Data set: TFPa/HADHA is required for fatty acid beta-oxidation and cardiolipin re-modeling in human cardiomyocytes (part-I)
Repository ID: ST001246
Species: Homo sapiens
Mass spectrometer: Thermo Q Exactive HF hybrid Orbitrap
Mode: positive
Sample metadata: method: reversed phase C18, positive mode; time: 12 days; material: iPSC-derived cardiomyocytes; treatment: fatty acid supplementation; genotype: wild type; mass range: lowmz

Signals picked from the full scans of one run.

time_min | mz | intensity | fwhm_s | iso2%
0.84 | 307.227 | 1.6e5 | 8 | -
0.86 | 396.311 | 7.1e5 | 3 | -
0.89 | 156.113 | 6.8e5 | 20 | -
0.89 | 230.140 | 4.3e5 | 235 | -
0.89 | 167.013 | 2.2e5 | 8 | -
0.89 | 288.922 | 2.0e5 | 57 | -
0.89 | 194.117 | 4.6e5 | 236 | -
0.89 | 352.284 | 1.6e5 | 7 | -
0.90 | 139.123 | 1.6e5 | 28 | -
0.90 | 196.159 | 1.4e5 | 19 | -
0.91 | 214.080 | 6.1e5 | 19 | -
0.91 | 135.084 | 1.3e5 | 18 | -
0.92 | 374.268 | 2.0e5 | 3 | -
0.92 | 146.063 | 1.9e5 | 25 | -
0.93 | 129.102 | 4.4e5 | 40 | -
0.93 | 479.240 | 2.5e5 | 3 | -
0.93 | 346.237 | 1.8e5 | 5 | -
0.93 | 501.296 | 1.5e5 | 2 | -
0.93 | 558.379 | 1.3e5 | 3 | -
0.93 | 281.190 | 1.3e5 | 4 | -
0.94 | 457.258 | 1.4e6 | 3 | 6
0.94 | 474.285 | 9.6e5 | 3 | -
0.94 | 344.258 | 3.9e5 | 3 | -
0.94 | 444.251 | 1.8e5 | 3 | -
0.94 | 544.363 | 1.7e5 | 3 | -
0.95 | 316.227 | 5.7e5 | 3 | -
0.95 | 214.070 | 1.3e5 | 7 | -
0.96 | 196.179 | 1.4e5 | 16 | -
0.96 | 294.206 | 2.2e5 | 2 | -
0.96 | 542.207 | 2.0e5 | 2 | -
0.96 | 570.238 | 1.7e5 | 3 | -
0.97 | 146.980 | 2.1e5 | 51 | -
0.97 | 283.180 | 1.6e5 | 22 | -
0.97 | 241.216 | 1.3e5 | 6 | -
0.98 | 416.337 | 4.3e5 | 4 | -
0.99 | 422.326 | 1.2e6 | 5 | 2
1.00 | 259.147 | 3.6e5 | 26 | -
1.00 | 422.374 | 1.1e6 | 3 | 3
1.02 | 267.172 | 2.4e5 | 2 | -
1.02 | 544.339 | 2.4e5 | 3 | -
